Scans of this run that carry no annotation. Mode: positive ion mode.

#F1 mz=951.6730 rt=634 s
{"peaks": [[87.044, 18], [170.960, 10], [201.131, 14], [267.188, 8], [337.114, 16], [424.279, 8], [440.957, 9], [583.959, 8], [631.621, 9], [815.490, 11], [822.120, 9], [861.265, 10], [868.540, 10], [873.593, 9], [879.901, 10], [894.414, 10], [929.627, 10], [949.186, 25], [949.609, 12], [949.697, 13], [950.162, 17], [951.667, 100]]}

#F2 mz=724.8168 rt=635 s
{"peaks": [[87.046, 9], [215.150, 5], [228.147, 5], [271.174, 6], [287.185, 7], [390.918, 5], [655.929, 5], [659.432, 6], [671.424, 5], [685.434, 100], [686.122, 6], [686.441, 51], [687.441, 12], [706.494, 11], [721.148, 8], [721.442, 6], [721.509, 13], [722.168, 5], [722.458, 6], [722.538, 5], [723.163, 8], [724.818, 41]]}

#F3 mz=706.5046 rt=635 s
{"peaks": [[81.031, 11], [87.046, 9], [101.090, 9], [117.093, 24], [186.129, 10], [215.149, 8], [305.875, 11], [365.137, 100], [366.143, 29], [371.246, 8], [447.292, 8], [467.319, 10], [503.316, 8], [612.417, 10], [699.503, 11], [703.514, 8], [703.821, 10], [704.150, 20], [704.385, 8], [704.464, 15], [704.831, 21], [704.999, 9]]}

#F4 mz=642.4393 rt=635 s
{"peaks": [[81.033, 9], [101.069, 6], [128.950, 7], [177.114, 13], [177.135, 8], [293.206, 7], [304.987, 10], [310.805, 8], [325.210, 7], [326.879, 7], [337.109, 23], [338.072, 7], [356.071, 8], [549.261, 9], [555.901, 8], [560.614, 7], [639.162, 7], [640.263, 8], [640.360, 16], [640.413, 64], [640.919, 70], [642.440, 100]]}

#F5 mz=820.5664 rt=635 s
{"peaks": [[158.960, 16], [200.948, 16], [203.124, 19], [316.217, 15], [334.881, 14], [337.108, 20], [530.316, 14], [533.347, 16], [683.705, 14], [689.827, 13], [712.029, 14], [729.811, 18], [776.590, 19], [785.529, 14], [803.558, 14], [816.081, 19], [816.571, 35], [816.719, 14], [817.639, 16], [818.225, 13], [818.578, 35], [820.570, 100]]}

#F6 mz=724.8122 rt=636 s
{"peaks": [[81.030, 5], [87.044, 27], [133.084, 6], [200.123, 14], [203.127, 9], [215.152, 5], [295.862, 5], [316.209, 7], [510.833, 5], [533.337, 6], [588.549, 4], [649.426, 5], [685.437, 100], [686.443, 36], [706.149, 6], [706.488, 13], [711.487, 5], [719.677, 7], [721.508, 18], [722.524, 13], [723.172, 16], [724.817, 88]]}

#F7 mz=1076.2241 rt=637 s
{"peaks": [[87.044, 6], [226.946, 8], [341.193, 7], [382.164, 7], [746.949, 6], [747.500, 8], [752.315, 9], [816.019, 7], [906.913, 7], [959.632, 8], [1024.189, 8], [1048.237, 12], [1053.214, 14], [1053.697, 10], [1054.066, 7], [1060.987, 8], [1069.362, 6], [1072.268, 9], [1073.254, 19], [1073.750, 13], [1074.246, 13], [1076.224, 100]]}

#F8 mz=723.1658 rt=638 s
{"peaks": [[81.030, 30], [87.042, 38], [117.092, 19], [175.128, 17], [184.886, 16], [200.123, 22], [226.950, 14], [285.731, 15], [287.186, 21], [296.193, 16], [337.110, 20], [407.030, 22], [551.340, 13], [685.443, 100], [686.436, 91], [704.966, 17], [719.997, 14], [720.495, 20], [721.158, 26], [721.509, 41], [723.167, 50]]}

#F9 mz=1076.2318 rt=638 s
{"peaks": [[87.044, 9], [200.126, 6], [229.142, 6], [310.878, 5], [523.086, 8], [525.222, 5], [566.019, 6], [589.371, 7], [637.068, 6], [890.133, 5], [933.429, 5], [976.424, 7], [1047.261, 7], [1052.715, 5], [1054.168, 6], [1072.798, 5], [1073.262, 17], [1073.749, 20], [1074.026, 5], [1074.158, 11], [1074.250, 20], [1076.226, 100]]}

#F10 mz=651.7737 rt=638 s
{"peaks": [[156.099, 2], [175.136, 2], [206.141, 2], [215.161, 3], [261.175, 2], [268.999, 2], [337.104, 100], [337.274, 3], [338.114, 29], [356.975, 2], [527.203, 2], [549.633, 2], [564.962, 2], [583.015, 3], [584.863, 3], [593.077, 3], [648.110, 2], [648.439, 16], [648.786, 4], [649.443, 8], [650.125, 4], [651.768, 11]]}

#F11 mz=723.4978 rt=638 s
{"peaks": [[87.043, 41], [99.079, 7], [117.089, 9], [233.176, 7], [258.163, 8], [287.179, 10], [319.208, 10], [341.190, 7], [360.239, 7], [371.235, 8], [531.317, 7], [685.436, 100], [686.444, 55], [686.829, 7], [687.450, 10], [719.996, 8], [720.582, 7], [721.491, 10], [721.524, 12], [721.840, 7], [721.976, 9], [723.488, 32]]}

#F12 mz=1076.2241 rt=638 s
{"peaks": [[81.031, 4], [87.044, 13], [173.082, 4], [203.130, 4], [226.953, 4], [372.111, 3], [805.533, 4], [1047.129, 4], [1052.724, 8], [1053.238, 6], [1054.206, 8], [1055.228, 4], [1067.900, 4], [1068.604, 4], [1071.749, 4], [1073.256, 9], [1073.745, 24], [1073.952, 4], [1074.056, 4], [1074.241, 20], [1074.714, 5], [1076.228, 100]]}

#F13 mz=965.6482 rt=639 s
{"peaks": [[81.030, 10], [87.045, 12], [99.081, 8], [309.158, 9], [315.187, 12], [395.081, 8], [479.008, 12], [811.572, 9], [865.578, 9], [921.637, 13], [937.099, 9], [942.674, 12], [943.187, 10], [943.632, 10], [961.171, 19], [961.647, 32], [962.184, 10], [962.962, 12], [963.176, 44], [963.344, 9], [963.676, 44], [965.655, 100]]}

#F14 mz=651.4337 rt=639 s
{"peaks": [[163.099, 3], [215.171, 2], [226.916, 2], [277.105, 2], [322.224, 2], [335.096, 2], [337.103, 100], [337.170, 2], [338.055, 3], [338.107, 19], [339.114, 7], [399.317, 2], [647.433, 5], [647.777, 2], [648.113, 4], [648.439, 16], [648.482, 4], [648.947, 2], [649.127, 4], [649.378, 3], [649.442, 8], [651.428, 14]]}

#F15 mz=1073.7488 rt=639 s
{"peaks": [[81.029, 37], [87.044, 72], [132.990, 21], [135.104, 19], [203.130, 44], [226.953, 38], [229.139, 25], [288.937, 23], [337.154, 23], [338.102, 26], [372.887, 19], [383.157, 24], [775.503, 24], [815.521, 19], [900.614, 20], [989.152, 25], [990.195, 23], [1024.219, 24], [1052.719, 46], [1055.701, 31], [1070.771, 43], [1073.748, 100]]}

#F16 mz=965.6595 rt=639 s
{"peaks": [[226.954, 10], [247.829, 11], [258.158, 9], [626.452, 10], [725.837, 11], [732.224, 9], [742.522, 10], [743.591, 15], [843.547, 10], [914.156, 17], [942.660, 16], [943.168, 25], [943.663, 12], [946.251, 11], [961.147, 14], [961.661, 33], [962.158, 13], [962.197, 12], [962.598, 16], [963.179, 38], [963.679, 30], [965.655, 100]]}

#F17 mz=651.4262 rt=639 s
{"peaks": [[117.089, 3], [273.194, 2], [278.933, 2], [311.289, 4], [336.886, 2], [336.951, 2], [337.103, 100], [338.105, 18], [339.044, 2], [352.252, 2], [358.931, 2], [441.284, 2], [488.774, 2], [518.980, 3], [587.549, 3], [636.327, 3], [647.431, 2], [647.766, 2], [648.186, 2], [648.438, 8], [649.437, 7], [649.783, 2]]}

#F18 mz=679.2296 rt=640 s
{"peaks": [[90.976, 4], [158.964, 4], [226.954, 6], [229.144, 4], [337.058, 3], [337.103, 50], [338.105, 8], [365.046, 3], [365.135, 100], [366.141, 19], [367.140, 4], [438.315, 3], [439.200, 3], [440.217, 3], [631.404, 12], [660.976, 4], [663.459, 6], [675.443, 3], [675.958, 6], [676.459, 10], [677.404, 54], [677.470, 5]]}

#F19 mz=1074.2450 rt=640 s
{"peaks": [[87.044, 100], [175.131, 32], [203.129, 55], [207.108, 25], [244.172, 25], [258.171, 25], [270.983, 23], [365.144, 24], [399.324, 25], [404.860, 19], [415.237, 20], [685.436, 25], [728.503, 21], [862.156, 22], [986.670, 22], [1001.202, 25], [1053.242, 28], [1053.726, 32], [1069.934, 22], [1070.774, 51], [1071.295, 30], [1074.244, 87]]}

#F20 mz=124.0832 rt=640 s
{"peaks": [[83.059, 100]]}

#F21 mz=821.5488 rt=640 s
{"peaks": [[81.031, 8], [87.044, 31], [140.068, 9], [198.105, 7], [200.121, 6], [371.242, 9], [589.360, 7], [626.420, 9], [685.432, 8], [742.502, 7], [758.465, 6], [791.525, 7], [792.579, 7], [813.554, 6], [818.069, 6], [818.249, 8], [818.482, 6], [818.532, 10], [818.573, 14], [819.240, 7], [819.896, 56], [821.553, 100]]}

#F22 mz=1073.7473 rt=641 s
{"peaks": [[87.043, 37], [106.966, 10], [176.136, 10], [186.122, 17], [203.129, 16], [229.148, 10], [299.147, 14], [306.668, 9], [610.868, 14], [695.063, 10], [805.952, 11], [910.585, 11], [917.299, 11], [936.952, 10], [988.655, 12], [993.630, 11], [1052.704, 14], [1053.234, 42], [1053.717, 16], [1054.220, 22], [1062.057, 10], [1073.751, 100]]}

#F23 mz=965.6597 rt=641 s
{"peaks": [[81.030, 7], [229.993, 8], [268.966, 7], [299.168, 9], [337.096, 15], [803.183, 9], [804.219, 8], [822.212, 9], [855.518, 9], [879.914, 7], [921.625, 10], [929.660, 8], [931.665, 7], [943.169, 9], [945.188, 8], [953.651, 14], [961.158, 19], [961.676, 11], [962.669, 15], [963.179, 43], [963.690, 22], [965.661, 100]]}

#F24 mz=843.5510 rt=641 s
{"peaks": [[217.128, 10], [295.858, 11], [337.104, 12], [343.407, 10], [366.144, 10], [506.343, 12], [593.401, 10], [612.002, 9], [756.519, 14], [821.034, 24], [821.548, 18], [836.926, 12], [840.167, 14], [840.917, 21], [841.064, 15], [841.125, 10], [841.254, 30], [841.536, 10], [841.582, 49], [841.875, 18], [841.922, 25], [843.556, 100]]}

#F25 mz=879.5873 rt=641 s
{"peaks": [[82.037, 10], [101.100, 9], [117.091, 9], [175.132, 9], [217.106, 12], [226.953, 12], [316.203, 15], [319.197, 9], [761.522, 11], [815.046, 9], [821.544, 13], [829.561, 9], [843.577, 17], [864.262, 10], [864.582, 9], [865.251, 11], [875.919, 13], [876.301, 11], [876.615, 24], [877.640, 18], [877.935, 27], [879.598, 100]]}

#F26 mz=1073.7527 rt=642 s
{"peaks": [[87.043, 24], [111.930, 6], [198.948, 6], [203.125, 11], [258.161, 9], [319.230, 10], [337.061, 12], [365.127, 7], [821.521, 8], [824.542, 8], [872.127, 7], [988.661, 9], [990.173, 10], [1007.034, 6], [1052.714, 13], [1053.221, 8], [1053.810, 7], [1054.238, 13], [1054.705, 7], [1071.271, 19], [1071.978, 7], [1073.747, 100]]}

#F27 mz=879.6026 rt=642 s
{"peaks": [[217.109, 47], [226.954, 63], [313.192, 42], [356.268, 47], [552.695, 44], [597.898, 54], [821.580, 41], [822.199, 71], [822.245, 69], [822.580, 42], [827.890, 41], [843.561, 86], [844.546, 67], [844.998, 44], [849.603, 42], [856.273, 74], [870.566, 59], [875.650, 72], [876.619, 42], [876.960, 45], [877.298, 64], [877.933, 100]]}

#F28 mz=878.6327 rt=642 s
{"peaks": [[99.081, 57], [177.124, 60], [226.948, 63], [273.187, 80], [392.916, 77], [452.788, 78], [542.686, 58], [557.374, 63], [560.523, 100], [605.350, 68], [741.470, 75], [821.879, 70], [845.250, 63], [864.255, 95], [865.252, 82], [874.620, 92], [874.958, 62], [875.649, 65], [875.928, 60], [876.061, 57], [876.625, 75], [876.974, 82]]}

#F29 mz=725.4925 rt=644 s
{"peaks": [[81.030, 5], [87.044, 10], [117.090, 5], [197.118, 3], [200.121, 4], [203.128, 2], [215.145, 2], [287.184, 3], [685.436, 25], [686.441, 9], [687.434, 4], [721.838, 3], [722.511, 3], [723.160, 14], [723.495, 23], [723.605, 4], [723.777, 3], [723.832, 20], [725.490, 100]]}

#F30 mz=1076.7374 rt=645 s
{"peaks": [[87.044, 14], [115.073, 4], [132.987, 4], [301.081, 3], [304.201, 3], [337.106, 6], [533.326, 5], [596.356, 4], [632.439, 3], [793.511, 3], [821.576, 5], [864.084, 4], [936.872, 6], [1040.364, 4], [1053.218, 9], [1054.730, 3], [1073.255, 22], [1073.750, 34], [1073.989, 4], [1074.225, 17], [1074.750, 13], [1076.734, 100]]}

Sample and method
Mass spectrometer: maXis
Study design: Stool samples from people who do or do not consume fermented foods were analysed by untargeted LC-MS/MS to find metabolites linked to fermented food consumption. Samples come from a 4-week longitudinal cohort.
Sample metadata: run type: blank
Title: Danone fermentation study
Keywords: fecal, fermentation, fermented foods
